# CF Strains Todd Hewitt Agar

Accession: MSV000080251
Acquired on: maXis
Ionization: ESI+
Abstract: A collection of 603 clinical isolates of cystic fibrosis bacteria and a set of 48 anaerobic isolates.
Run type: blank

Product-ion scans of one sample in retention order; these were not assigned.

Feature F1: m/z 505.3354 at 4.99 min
505.3345(1.000);
374.1112(0.186);
343.1174(0.182);
89.0230(0.175);
302.9142(0.168);
331.9059(0.152);
318.8859(0.143);
254.0244(0.139);
256.8807(0.139);
348.0175(0.139);
338.9214(0.132);
131.0008(0.130);
190.9737(0.130);
301.9946(0.125);
318.9569(0.123);
304.0709(0.120);
316.8869(0.120);
88.1101(0.118);
396.1984(0.118);
434.2289(0.118);
301.1412(0.114);
331.2109(0.111)

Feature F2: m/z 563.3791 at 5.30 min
563.3777(1.000);
131.0017(0.139);
149.0117(0.137);
418.3582(0.129);
258.8857(0.118);
306.9308(0.106);
387.0172(0.104);
303.9360(0.101);
164.9903(0.099);
185.9525(0.099);
428.0996(0.099);
489.0781(0.099);
118.0979(0.095);
449.2955(0.091);
275.9901(0.089);
471.1805(0.087);
399.1561(0.083);
561.1142(0.083);
312.8483(0.082);
351.0208(0.080);
561.3732(0.078);
376.0404(0.076)

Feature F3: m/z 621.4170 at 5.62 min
621.4183(1.000);
320.8561(0.076);
162.0634(0.071);
134.0216(0.061);
326.0975(0.061);
413.2787(0.059);
530.1683(0.059);
603.8849(0.059);
524.0934(0.058);
334.9737(0.057);
354.7666(0.053);
135.9919(0.050);
306.8961(0.050);
319.0035(0.050);
131.0033(0.049);
613.2909(0.049);
266.9570(0.048);
402.9224(0.048);
125.9919(0.047);
133.0981(0.045);
303.3750(0.045);
589.2369(0.045)

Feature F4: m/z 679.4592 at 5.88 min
679.4609(1.000);
623.1321(0.199);
203.9847(0.179);
425.2134(0.159);
429.5244(0.159);
341.1105(0.145);
388.8893(0.145);
169.0935(0.134);
190.0357(0.134);
198.1303(0.134);
404.9162(0.132);
406.0010(0.132);
627.3224(0.130);
135.0039(0.125);
495.0626(0.125);
532.0056(0.125);
208.7911(0.123);
437.0878(0.123);
572.9680(0.123);
187.8170(0.116);
641.2756(0.116);
423.0272(0.114)

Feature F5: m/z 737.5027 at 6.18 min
737.5001(1.000);
342.2087(0.150);
385.2398(0.150);
655.1373(0.144);
157.1371(0.138);
514.3361(0.136);
176.0356(0.131);
344.1652(0.131);
249.7527(0.127);
644.0111(0.125);
476.9717(0.123);
418.2117(0.121);
500.2461(0.121);
461.9186(0.119);
445.9140(0.117);
625.0184(0.117);
560.8646(0.112);
185.0509(0.110);
403.8168(0.110);
441.9266(0.110);
149.0165(0.106);
247.0801(0.106)

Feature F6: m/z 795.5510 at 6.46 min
795.5427(1.000);
117.0918(0.149);
115.0418(0.147);
381.0420(0.137);
118.9183(0.133);
303.1400(0.133);
595.0032(0.124);
598.8012(0.116);
650.9070(0.116);
710.9149(0.109);
793.4719(0.107);
165.0595(0.105);
551.9097(0.105);
792.3020(0.105);
383.0392(0.095);
551.9423(0.095);
393.9355(0.093);
527.0062(0.093);
719.0796(0.093);
772.0264(0.093);
622.7704(0.091);
195.1172(0.088)

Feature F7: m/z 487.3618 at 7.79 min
487.3619(1.000);
115.0416(0.159);
184.9508(0.124);
249.1718(0.122);
381.2624(0.120);
145.1016(0.118);
177.0059(0.114);
429.3342(0.108);
158.9740(0.106);
158.0201(0.104);
167.0110(0.098);
191.1414(0.094);
133.9432(0.091);
242.9633(0.089);
315.0355(0.089);
355.2044(0.089);
221.0796(0.083);
257.1007(0.083);
419.1838(0.083);
167.9835(0.081);
371.1757(0.079);
372.9472(0.079)

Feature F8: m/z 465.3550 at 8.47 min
465.3564(1.000);
184.9561(0.133);
239.2436(0.132);
157.0846(0.130);
95.0854(0.119);
353.2414(0.096);
198.9618(0.089);
377.1896(0.089);
339.7820(0.082);
463.2992(0.079);
296.9376(0.075);
308.9083(0.075);
190.1449(0.056);
441.3371(0.054);
244.9782(0.053);
380.2497(0.053);
463.3549(0.053);
316.8904(0.051);
311.1344(0.047);
317.7013(0.044);
459.2688(0.040)

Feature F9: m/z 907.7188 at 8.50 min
465.3537(1.000);
466.3592(0.351);
466.4160(0.122);
191.9473(0.102);
728.0447(0.102);
310.9591(0.099);
395.9372(0.099);
435.0494(0.091);
467.2141(0.091);
662.1464(0.089);
865.7222(0.087);
824.6577(0.081);
483.4620(0.079);
521.6651(0.079);
543.9787(0.079);
378.3139(0.077);
466.4495(0.077);
575.5200(0.077);
560.6145(0.076);
696.4954(0.076);
588.1356(0.071);
712.9495(0.069)

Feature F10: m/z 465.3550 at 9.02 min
465.3543(1.000);
353.2265(0.108);
182.9471(0.089);
94.0259(0.075);
298.7382(0.075);
179.0052(0.074);
354.2219(0.073);
311.1023(0.070);
150.9735(0.064);
328.3006(0.064);
419.2967(0.064);
184.8902(0.060);
160.9144(0.055);
225.0337(0.055);
246.2239(0.050);
140.9551(0.049);
461.1998(0.048);
430.2975(0.044);
350.6772(0.041);
168.8732(0.029)

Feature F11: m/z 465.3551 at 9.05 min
465.3536(1.000);
353.2235(0.231);
208.1361(0.127);
184.1323(0.118);
337.1084(0.112);
382.3184(0.110);
240.0805(0.106);
344.9275(0.102);
461.6957(0.102);
462.3452(0.091);
175.0382(0.087);
274.7558(0.087);
281.0588(0.085);
242.9319(0.083);
284.8206(0.083);
354.2305(0.083);
463.2604(0.081);
425.3023(0.079);
283.0335(0.077);
184.8970(0.075);
308.9255(0.073);
352.2652(0.069)

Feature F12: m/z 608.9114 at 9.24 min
203.1367(1.000);
200.1248(0.619);
478.7322(0.482);
145.0874(0.475);
607.3683(0.468);
133.0889(0.453);
270.9639(0.453);
150.0303(0.439);
440.9164(0.439);
333.0991(0.432);
516.6702(0.432);
404.7682(0.425);
386.7947(0.417);
608.9077(0.417);
204.1466(0.410);
468.9742(0.403);
249.2600(0.388);
537.3146(0.388);
88.0543(0.374);
567.2152(0.374);
283.1030(0.367);
552.5024(0.367)

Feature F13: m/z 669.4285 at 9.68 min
669.4245(1.000);
200.1199(0.324);
87.0455(0.267);
284.8115(0.198);
145.0839(0.138);
261.1701(0.133);
203.1353(0.115);
101.0995(0.089);
313.1991(0.088);
229.1442(0.087);
255.1539(0.084);
258.1643(0.084);
316.2006(0.082);
227.1203(0.080);
666.9841(0.080);
340.9224(0.079);
50.9116(0.078);
160.1414(0.078);
292.2120(0.078);
598.8868(0.078);
661.4456(0.078);
285.7979(0.075)

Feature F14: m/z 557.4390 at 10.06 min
557.4373(1.000);
284.8106(0.201);
84.0454(0.110);
156.1020(0.110);
242.1116(0.107);
554.3763(0.105);
535.3934(0.100);
210.0448(0.097);
140.0787(0.095);
158.0305(0.095);
391.2281(0.095);
554.8585(0.095);
302.8275(0.094);
242.8483(0.092);
258.1055(0.092);
555.3690(0.092);
533.4954(0.085);
357.1962(0.084);
509.4195(0.084);
341.2087(0.082);
550.9414(0.082);
527.3878(0.080)

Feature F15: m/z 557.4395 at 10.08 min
557.4398(1.000);
127.9001(0.098);
283.9528(0.098);
315.1587(0.097);
554.8873(0.095);
308.8072(0.092);
449.5145(0.089);
551.8104(0.089);
415.2776(0.087);
226.9559(0.082);
282.2670(0.081);
163.1492(0.076);
184.8968(0.070);
222.9813(0.070);
554.3489(0.070);
177.0644(0.068);
245.0998(0.068);
284.7976(0.067);
515.3239(0.067);
555.4232(0.067);
134.9991(0.065);
275.0430(0.065)

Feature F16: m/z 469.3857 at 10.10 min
469.3872(1.000);
184.8856(0.232);
218.0483(0.150);
181.9592(0.134);
266.0282(0.134);
175.0329(0.132);
421.8860(0.123);
355.0728(0.121);
154.0843(0.118);
162.9079(0.118);
467.3537(0.118);
132.0997(0.116);
431.3915(0.114);
171.0295(0.109);
128.1473(0.107);
467.1235(0.105);
335.2458(0.102);
466.3592(0.102);
161.0155(0.096);
184.9776(0.096);
447.3248(0.096);
467.2997(0.091)

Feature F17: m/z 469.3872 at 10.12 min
469.3853(1.000);
176.0683(0.237);
107.9704(0.125);
314.8626(0.114);
177.1435(0.107);
205.1189(0.105);
407.1789(0.100);
190.0190(0.096);
224.8882(0.089);
312.1067(0.088);
180.0232(0.085);
334.9661(0.083);
374.9116(0.083);
466.3469(0.083);
285.2540(0.080);
300.1528(0.080);
466.5401(0.080);
222.0354(0.078);
291.9372(0.077);
344.0610(0.077);
284.8010(0.075);
427.2769(0.074)

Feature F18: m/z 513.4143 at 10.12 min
513.4130(1.000);
135.0060(0.158);
336.8060(0.147);
280.8660(0.139);
442.8004(0.130);
175.9786(0.128);
184.8886(0.126);
511.5257(0.124);
342.7716(0.117);
354.9872(0.115);
353.9393(0.113);
408.7851(0.113);
142.9378(0.111);
364.7960(0.111);
469.3224(0.111);
312.1700(0.109);
385.1812(0.109);
274.2786(0.107);
147.1514(0.105);
465.1800(0.103);
315.3285(0.100);
357.2380(0.100)

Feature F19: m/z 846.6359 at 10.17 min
846.6338(1.000);
279.0837(0.405);
843.6454(0.216);
844.6505(0.167);
176.1309(0.135);
597.1206(0.135);
124.9337(0.121);
107.9638(0.119);
298.8100(0.119);
131.0323(0.116);
411.7470(0.116);
842.6334(0.114);
302.8336(0.112);
642.0377(0.112);
431.7209(0.110);
604.1019(0.110);
844.6035(0.110);
320.8439(0.108);
283.0112(0.106);
542.9854(0.104);
683.3458(0.104);
593.1198(0.100)

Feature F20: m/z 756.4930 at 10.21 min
756.4983(1.000);
229.1404(0.384);
200.1199(0.379);
101.0977(0.328);
258.1634(0.272);
575.4417(0.242);
88.0692(0.214);
157.1223(0.201);
87.0455(0.196);
319.2079(0.191);
754.0182(0.188);
214.1447(0.181);
145.0901(0.176);
156.0949(0.176);
316.2119(0.171);
379.2742(0.165);
216.9202(0.163);
290.2010(0.163);
440.2737(0.158);
296.1850(0.155);
261.1749(0.150);
753.0381(0.150)

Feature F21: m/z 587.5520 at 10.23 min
587.5474(1.000);
459.3190(0.121);
337.9675(0.119);
518.2257(0.116);
313.2003(0.110);
516.9684(0.102);
132.1046(0.095);
190.8998(0.090);
449.1695(0.090);
185.8930(0.088);
359.1535(0.088);
541.5160(0.085);
344.7955(0.082);
254.2371(0.080);
531.6066(0.080);
585.3643(0.080);
438.8775(0.079);
543.4004(0.077);
352.8087(0.074);
286.8211(0.072);
213.0117(0.070);
531.2400(0.070)

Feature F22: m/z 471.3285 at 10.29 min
471.3250(1.000);
469.3853(0.444);
108.0859(0.257);
80.9474(0.208);
284.2572(0.175);
168.0451(0.170);
260.8817(0.167);
249.1243(0.161);
336.8054(0.158);
123.0436(0.155);
404.3510(0.152);
221.1147(0.137);
469.1970(0.135);
406.3442(0.132);
426.2826(0.132);
361.7868(0.129);
469.1363(0.129);
427.2928(0.120);
307.0833(0.114);
459.5026(0.111);
429.3211(0.108);
431.3500(0.108)

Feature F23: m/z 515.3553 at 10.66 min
515.3534(1.000);
513.4218(0.353);
116.0542(0.145);
106.9666(0.132);
129.9402(0.132);
176.0648(0.125);
479.3659(0.123);
313.0901(0.121);
408.7922(0.121);
386.9892(0.119);
209.0116(0.117);
412.7769(0.115);
184.8855(0.113);
411.2697(0.113);
513.0734(0.113);
310.7904(0.110);
513.3436(0.108);
199.1046(0.106);
327.8255(0.106);
175.0275(0.104);
233.0876(0.100);
257.2660(0.100)

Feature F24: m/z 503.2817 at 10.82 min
503.2794(1.000);
252.8723(0.157);
457.2748(0.139);
270.8873(0.135);
107.9701(0.133);
134.0210(0.130);
431.7747(0.124);
190.9704(0.120);
82.9445(0.118);
175.0378(0.118);
242.8478(0.114);
295.1992(0.114);
437.2320(0.114);
467.3203(0.114);
443.2215(0.110);
186.9073(0.108);
292.2352(0.106);
500.3983(0.102);
176.0673(0.098);
230.9828(0.096);
399.2362(0.096);
148.9238(0.092)

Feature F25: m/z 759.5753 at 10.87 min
759.5759(1.000);
226.9521(0.268);
200.1191(0.157);
331.7072(0.141);
757.0089(0.141);
239.1303(0.137);
312.1105(0.137);
359.2175(0.135);
306.1826(0.131);
422.8881(0.127);
675.9432(0.127);
201.1299(0.117);
756.4838(0.117);
493.3300(0.115);
206.8966(0.114);
665.4050(0.112);
701.5317(0.112);
320.8633(0.110);
325.0502(0.110);
325.2065(0.108);
559.9098(0.108);
298.9901(0.106)

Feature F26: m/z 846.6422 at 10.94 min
843.5544(1.000);
846.6456(0.805);
844.0530(0.566);
844.5504(0.251);
226.9525(0.154);
845.0646(0.144);
156.1194(0.137);
158.9688(0.118);
178.9709(0.116);
316.0345(0.113);
385.7818(0.109);
179.0720(0.108);
774.9982(0.108);
600.7465(0.103);
145.0894(0.101);
230.1442(0.101);
843.6385(0.097);
49.0245(0.096);
429.2884(0.096);
431.3751(0.094);
297.0934(0.092);
342.7748(0.092)

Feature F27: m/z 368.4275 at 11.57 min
368.4277(1.000);
347.9085(0.119);
176.0627(0.105);
183.1869(0.103);
324.3274(0.103);
366.1358(0.101);
183.1234(0.100);
323.0299(0.095);
309.1724(0.090);
162.0475(0.087);
325.3600(0.084);
196.1188(0.082);
325.3349(0.082);
185.8939(0.081);
366.3260(0.079);
190.9639(0.076);
356.2338(0.074);
301.0231(0.071);
162.9979(0.070);
184.1756(0.070);
288.0290(0.067);
80.9496(0.062)

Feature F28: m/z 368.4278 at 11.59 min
368.4286(1.000);
184.8895(0.149);
324.3267(0.128);
183.1835(0.099);
256.0353(0.089);
176.0677(0.087);
234.0858(0.086);
188.9035(0.078);
185.1816(0.077);
230.2481(0.074);
268.9297(0.069);
318.1249(0.053);
288.1772(0.051);
175.0419(0.047)

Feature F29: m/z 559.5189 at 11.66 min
559.5201(1.000);
218.9155(0.172);
216.9258(0.155);
196.0287(0.143);
226.9529(0.143);
446.2667(0.139);
243.9435(0.125);
557.4689(0.123);
200.9550(0.121);
351.1846(0.114);
487.9137(0.114);
126.9845(0.112);
148.9340(0.108);
176.0604(0.108);
352.8050(0.108);
411.2768(0.108);
125.0231(0.106);
371.1682(0.106);
499.8460(0.106);
515.3166(0.106);
516.3353(0.102);
358.7426(0.100)

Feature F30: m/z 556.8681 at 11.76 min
226.9518(1.000);
554.3691(0.675);
162.0495(0.523);
283.3141(0.464);
216.9249(0.424);
175.0339(0.417);
158.9591(0.397);
184.8885(0.391);
322.9681(0.377);
264.2651(0.371);
321.0631(0.358);
155.0290(0.351);
251.0588(0.344);
282.2844(0.344);
148.0356(0.338);
264.8504(0.338);
353.8130(0.338);
80.9529(0.331);
218.9258(0.331);
306.8200(0.331);
106.9692(0.318);
195.0090(0.318)

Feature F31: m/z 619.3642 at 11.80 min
619.3635(1.000);
226.9538(0.395);
175.0350(0.256);
176.0648(0.233);
616.5737(0.215);
440.2086(0.206);
161.8258(0.195);
417.3240(0.180);
615.5740(0.174);
211.9875(0.172);
144.9310(0.169);
242.9281(0.169);
617.3996(0.163);
394.7737(0.160);
295.0213(0.157);
516.3419(0.157);
594.9265(0.151);
617.5731(0.151);
284.8970(0.148);
423.0615(0.148);
617.3508(0.145);
184.8932(0.142)

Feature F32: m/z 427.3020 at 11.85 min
427.3002(1.000);
158.9645(0.620);
226.9481(0.466);
175.0328(0.311);
341.1974(0.162);
129.1529(0.156);
184.9801(0.149);
230.9892(0.128);
425.2324(0.126);
162.0488(0.122);
406.9895(0.122);
190.9624(0.120);
222.9838(0.118);
385.1772(0.118);
208.9024(0.116);
291.9536(0.116);
408.3582(0.116);
90.9804(0.113);
311.2918(0.113);
337.1629(0.113);
369.1479(0.113);
134.0148(0.111)

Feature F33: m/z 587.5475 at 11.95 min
587.5486(1.000);
226.9460(0.205);
286.9962(0.115);
175.0302(0.098);
335.8694(0.098);
242.8706(0.097);
500.9538(0.095);
184.8983(0.092);
147.0069(0.091);
103.0398(0.088);
364.8344(0.086);
176.0716(0.085);
162.0493(0.081);
178.9075(0.079);
218.9186(0.078);
326.0617(0.078);
459.3369(0.078);
137.0185(0.076);
585.5242(0.076);
348.7899(0.075);
456.2542(0.075);
256.9067(0.073)

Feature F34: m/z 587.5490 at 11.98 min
587.5453(1.000);
216.9222(0.415);
90.9789(0.154);
175.0515(0.137);
247.9681(0.124);
199.1722(0.122);
215.1112(0.122);
226.9525(0.122);
453.1716(0.118);
461.0087(0.116);
349.0010(0.112);
411.0185(0.112);
352.3663(0.108);
585.5340(0.108);
386.9347(0.106);
459.3135(0.106);
200.9520(0.104);
430.7435(0.104);
256.9062(0.102);
584.3814(0.102);
529.2798(0.098);
146.0153(0.096)

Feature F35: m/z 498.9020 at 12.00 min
226.9526(1.000);
158.9654(0.533);
320.8661(0.228);
362.9454(0.216);
203.1248(0.154);
496.8311(0.147);
365.2817(0.129);
298.0141(0.127);
90.9787(0.125);
175.9599(0.124);
179.1093(0.122);
252.8832(0.120);
120.0042(0.114);
497.3418(0.114);
156.9849(0.110);
176.0660(0.110);
162.0515(0.108);
268.9740(0.104);
357.2263(0.102);
497.3994(0.098);
192.0410(0.096);
239.0222(0.095)

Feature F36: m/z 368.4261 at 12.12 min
368.4290(1.000);
324.3270(0.219);
184.8912(0.194);
183.1904(0.120);
199.1056(0.118);
123.1214(0.116);
134.0173(0.103);
242.1746(0.089);
349.3181(0.089);
213.1108(0.087);
276.0437(0.083);
312.3150(0.083);
95.0858(0.078);
176.0666(0.078);
162.9949(0.076);
366.3175(0.072);
232.9706(0.069);
206.1029(0.060);
325.3520(0.060);
296.7641(0.056);
297.2540(0.054)

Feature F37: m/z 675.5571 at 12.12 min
675.5522(1.000);
243.9380(0.266);
529.7943(0.252);
673.5837(0.252);
158.9627(0.241);
589.4839(0.241);
226.9507(0.238);
300.9740(0.231);
472.9138(0.224);
176.0682(0.210);
132.9897(0.206);
200.9575(0.206);
268.9589(0.203);
449.2884(0.203);
271.1215(0.199);
583.9657(0.199);
398.3435(0.185);
403.0550(0.185);
673.5330(0.185);
197.1246(0.182);
282.3180(0.182);
349.1657(0.182)

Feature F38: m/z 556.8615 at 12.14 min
216.9241(1.000);
158.9702(0.515);
554.8502(0.461);
226.9499(0.450);
511.3651(0.408);
340.0060(0.391);
90.9813(0.385);
139.0761(0.361);
168.1795(0.355);
176.0684(0.349);
158.9490(0.343);
354.9762(0.331);
479.0842(0.320);
161.0197(0.314);
119.9979(0.308);
542.4737(0.302);
473.2498(0.296);
245.1653(0.290);
252.8790(0.290);
281.9466(0.290);
285.0058(0.290);
283.2801(0.284)

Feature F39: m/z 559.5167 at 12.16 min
559.5109(1.000);
515.3191(0.420);
357.1495(0.406);
158.9654(0.311);
458.2740(0.269);
200.9526(0.260);
226.9518(0.243);
210.0504(0.209);
190.9953(0.203);
351.2024(0.191);
253.9796(0.186);
233.1908(0.180);
457.2891(0.177);
527.9353(0.174);
117.9464(0.171);
276.9115(0.171);
176.0685(0.169);
162.0476(0.166);
202.0522(0.166);
216.9229(0.166);
312.0428(0.166);
135.0034(0.163)

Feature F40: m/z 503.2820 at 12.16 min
503.2807(1.000);
176.0705(0.383);
457.2711(0.369);
184.8896(0.203);
175.0275(0.170);
246.2927(0.160);
163.0599(0.146);
470.2649(0.138);
216.9225(0.130);
252.8780(0.122);
162.9966(0.120);
233.0725(0.118);
185.8843(0.116);
501.3633(0.105);
198.0848(0.103);
435.3930(0.101);
151.1764(0.099);
135.0103(0.097);
162.0519(0.097);
308.2339(0.097);
301.2000(0.095);
369.0295(0.095)

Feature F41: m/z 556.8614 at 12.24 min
554.3683(1.000);
216.9226(0.948);
158.9635(0.800);
218.9198(0.748);
226.9508(0.713);
176.0632(0.557);
433.0333(0.539);
282.2907(0.504);
90.9778(0.496);
457.2950(0.496);
184.9808(0.478);
353.1472(0.478);
211.0376(0.469);
352.8007(0.469);
297.1369(0.461);
554.8745(0.461);
181.9462(0.452);
351.0322(0.452);
242.8520(0.443);
536.3657(0.443);
80.9501(0.435);
294.9785(0.417)

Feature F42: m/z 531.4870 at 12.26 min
531.4850(1.000);
226.9518(0.321);
158.9652(0.261);
90.9768(0.169);
162.0490(0.127);
487.3427(0.124);
242.8424(0.121);
200.9558(0.111);
465.3493(0.108);
163.0603(0.106);
529.5284(0.106);
135.0065(0.101);
267.1516(0.101);
285.2640(0.101);
184.8932(0.099);
134.0698(0.098);
187.9093(0.093);
228.9487(0.089);
200.9127(0.088);
492.1291(0.088);
130.0334(0.086);
140.0788(0.086)

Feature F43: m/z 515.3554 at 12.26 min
515.3612(1.000);
176.0681(0.365);
226.9505(0.254);
175.9627(0.191);
175.0363(0.178);
418.4799(0.155);
164.0926(0.149);
137.0648(0.137);
177.0482(0.137);
312.8305(0.137);
266.7911(0.135);
382.2216(0.128);
158.9678(0.122);
487.8344(0.119);
186.9975(0.117);
252.8764(0.117);
309.1321(0.117);
324.1615(0.117);
192.0797(0.115);
247.1737(0.115);
284.2610(0.115);
435.8627(0.110)

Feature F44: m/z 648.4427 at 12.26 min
646.4196(1.000);
226.9532(0.782);
216.9245(0.700);
648.4471(0.618);
646.9165(0.612);
192.9182(0.453);
312.0362(0.441);
117.0932(0.388);
205.1074(0.388);
443.0011(0.382);
455.0399(0.382);
503.3140(0.382);
186.1205(0.377);
258.1632(0.377);
376.9350(0.377);
470.9429(0.377);
244.1763(0.371);
326.9485(0.365);
368.7705(0.359);
645.4712(0.359);
227.9691(0.353);
255.1600(0.353)

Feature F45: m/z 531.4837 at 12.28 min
531.4857(1.000);
158.9654(0.400);
176.0650(0.216);
529.3469(0.162);
529.4144(0.150);
90.9770(0.148);
226.9778(0.136);
266.9980(0.133);
296.9573(0.133);
128.9562(0.131);
445.4507(0.127);
161.0228(0.123);
175.0378(0.119);
329.2339(0.119);
160.9723(0.115);
473.2954(0.115);
91.0030(0.111);
101.8742(0.111);
132.0058(0.111);
352.9513(0.105);
204.9843(0.103);
136.0075(0.101)

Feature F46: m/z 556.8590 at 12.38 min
226.9543(1.000);
216.9197(0.774);
89.0584(0.726);
388.0409(0.521);
162.0485(0.458);
292.8539(0.437);
176.0714(0.430);
273.0476(0.430);
554.2906(0.430);
499.2441(0.423);
466.8475(0.408);
236.1321(0.401);
282.2759(0.401);
554.7728(0.401);
120.9880(0.394);
268.8527(0.394);
429.3738(0.387);
142.1208(0.380);
150.9342(0.373);
262.9724(0.373);
325.8376(0.373);
509.4810(0.366)

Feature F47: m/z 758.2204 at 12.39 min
359.0269(1.000);
299.0607(0.754);
415.0316(0.628);
300.0640(0.474);
355.0695(0.416);
149.0455(0.412);
225.0444(0.383);
281.0526(0.383);
503.1074(0.380);
221.0813(0.335);
505.1066(0.300);
356.0722(0.293);
216.9232(0.277);
341.0190(0.244);
507.0959(0.239);
360.0279(0.235);
285.0240(0.221);
429.0895(0.213);
239.0938(0.204);
758.2148(0.190);
352.9075(0.188);
359.0802(0.183)

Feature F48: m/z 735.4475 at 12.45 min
735.4515(1.000);
226.9526(0.900);
362.9310(0.342);
430.9127(0.264);
216.9284(0.233);
90.9748(0.214);
398.2980(0.214);
406.0439(0.208);
628.8052(0.208);
233.9232(0.196);
308.9465(0.183);
346.8759(0.183);
324.8881(0.177);
313.0341(0.174);
298.9653(0.171);
463.9924(0.171);
175.0326(0.168);
732.0512(0.168);
732.7399(0.168);
176.0812(0.161);
281.1888(0.161);
164.0058(0.158)

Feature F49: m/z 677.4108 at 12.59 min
675.5541(1.000);
677.4044(0.440);
563.4280(0.178);
226.9506(0.176);
400.9649(0.172);
373.1736(0.160);
675.5066(0.140);
377.8270(0.133);
538.0281(0.129);
204.0553(0.126);
309.1635(0.120);
352.9636(0.120);
472.9163(0.117);
590.3943(0.117);
643.4207(0.117);
336.9303(0.115);
611.3617(0.115);
243.2886(0.113);
466.5699(0.113);
264.0188(0.111);
406.9381(0.111);
407.1867(0.111)

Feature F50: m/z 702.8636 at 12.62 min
226.9523(1.000);
294.9460(0.269);
362.9271(0.267);
158.9632(0.245);
370.0768(0.213);
699.9565(0.203);
228.9604(0.195);
184.9803(0.192);
296.9031(0.187);
238.8439(0.184);
158.1302(0.179);
206.1048(0.173);
233.9140(0.171);
337.3055(0.171);
109.1054(0.168);
433.0074(0.168);
130.1602(0.163);
276.2208(0.163);
165.0972(0.160);
700.2090(0.160);
162.0482(0.157);
197.0399(0.149)

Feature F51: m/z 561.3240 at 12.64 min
559.5162(1.000);
561.3245(0.806);
559.3807(0.424);
200.9514(0.255);
158.9609(0.232);
218.9124(0.213);
515.3197(0.185);
559.3099(0.138);
168.0783(0.134);
263.1466(0.131);
176.0618(0.126);
559.5870(0.124);
499.7419(0.117);
118.9804(0.115);
406.9929(0.115);
252.8811(0.112);
288.1410(0.112);
120.0039(0.110);
241.9069(0.110);
330.8481(0.108);
457.2794(0.108);
487.3279(0.108)

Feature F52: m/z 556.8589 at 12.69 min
216.9205(1.000);
226.9514(0.988);
184.9826(0.859);
201.1206(0.824);
554.3525(0.812);
253.8431(0.706);
90.9831(0.694);
202.0011(0.682);
320.9402(0.647);
459.3230(0.647);
350.9524(0.635);
287.0690(0.624);
158.9619(0.612);
284.8092(0.600);
299.2914(0.600);
351.3138(0.600);
340.0816(0.577);
244.8469(0.553);
505.2185(0.553);
82.9463(0.529);
324.0424(0.529);
333.1483(0.518)

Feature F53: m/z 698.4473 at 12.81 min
226.9536(1.000);
430.9152(0.225);
423.8934(0.208);
356.0752(0.175);
564.7924(0.172);
361.9988(0.170);
561.1086(0.162);
634.1423(0.157);
654.9023(0.157);
205.0304(0.149);
193.0947(0.144);
215.1607(0.142);
157.1070(0.139);
299.9699(0.132);
87.0456(0.124);
230.9819(0.124);
497.9804(0.124);
532.8666(0.124);
371.2443(0.122);
486.9650(0.122);
290.9662(0.119);
165.9259(0.116)

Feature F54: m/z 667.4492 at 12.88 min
226.9515(1.000);
362.9265(0.300);
511.5677(0.286);
227.9507(0.176);
430.9092(0.161);
280.1830(0.137);
485.3824(0.137);
182.8989(0.133);
201.1266(0.133);
399.9382(0.131);
298.0208(0.130);
663.7992(0.130);
335.9122(0.124);
649.4244(0.120);
87.0533(0.118);
215.1431(0.116);
310.8432(0.116);
582.3691(0.116);
288.1854(0.114);
321.2043(0.114);
467.2110(0.114);
538.5856(0.114)

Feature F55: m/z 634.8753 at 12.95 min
226.9516(1.000);
87.0458(0.244);
362.9388(0.194);
158.9640(0.190);
632.5117(0.147);
631.5941(0.145);
294.9945(0.141);
262.9437(0.137);
194.0320(0.130);
458.3269(0.126);
594.3071(0.126);
246.9919(0.124);
399.1987(0.122);
134.0211(0.117);
84.9700(0.113);
288.1480(0.111);
162.0538(0.109);
218.0744(0.109);
386.9848(0.109);
181.9509(0.107);
298.0136(0.107);
372.1866(0.107)

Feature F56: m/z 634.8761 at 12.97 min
226.9507(1.000);
158.9664(0.303);
227.9585(0.176);
176.0695(0.156);
244.9284(0.151);
80.9497(0.149);
631.4031(0.149);
135.0081(0.145);
183.1060(0.124);
435.1861(0.120);
160.9651(0.118);
291.1697(0.118);
174.0523(0.115);
157.0871(0.111);
351.1618(0.111);
365.9659(0.109);
338.9359(0.107);
90.9758(0.105);
298.0189(0.105);
418.8375(0.105);
438.7723(0.105);
243.0591(0.103)

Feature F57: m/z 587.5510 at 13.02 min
587.5509(1.000);
216.9226(0.336);
554.8846(0.141);
453.0549(0.128);
218.9179(0.125);
269.1220(0.114);
284.9093(0.112);
280.9938(0.110);
80.9512(0.105);
329.0234(0.105);
118.9748(0.103);
120.9911(0.103);
387.1553(0.099);
401.1656(0.099);
226.9562(0.098);
162.0547(0.096);
243.9377(0.096);
380.9215(0.096);
505.0478(0.096);
197.9768(0.092);
184.8839(0.090);
292.1386(0.090)

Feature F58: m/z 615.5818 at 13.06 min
615.5834(1.000);
226.9476(0.081);
573.2402(0.074);
89.0627(0.072);
612.8787(0.065);
175.0363(0.064);
176.0662(0.064);
243.9470(0.063);
607.6683(0.063);
363.1549(0.062);
210.0515(0.059);
242.3076(0.058);
613.5827(0.058);
448.1177(0.056);
573.3719(0.054);
162.0521(0.052);
270.9872(0.052);
352.8080(0.052);
107.0494(0.051);
300.3225(0.051);
183.1391(0.050);
218.9279(0.050)

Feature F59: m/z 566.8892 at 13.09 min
226.9501(1.000);
158.9664(0.620);
227.9561(0.328);
90.9776(0.202);
90.9256(0.144);
208.8942(0.132);
328.3411(0.126);
403.2652(0.124);
206.8935(0.122);
299.2993(0.120);
162.0506(0.118);
430.9231(0.118);
175.0331(0.109);
282.2717(0.107);
320.9163(0.103);
441.3207(0.103);
362.9227(0.101);
230.9896(0.097);
340.3577(0.095);
310.9874(0.093);
564.4103(0.093);
564.3326(0.091)

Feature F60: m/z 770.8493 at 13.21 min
226.9507(1.000);
430.9133(0.373);
362.9274(0.366);
294.9347(0.123);
363.9260(0.083);
227.9557(0.079);
566.8898(0.078);
195.0046(0.077);
353.9260(0.064);
184.8957(0.061);
703.8509(0.060);
428.8912(0.059);
111.0967(0.056);
158.9635(0.053);
90.9801(0.051);
220.0333(0.051);
521.3130(0.047);
574.8259(0.047);
762.5492(0.047);
175.1005(0.045);
363.9742(0.045);
733.2857(0.045)
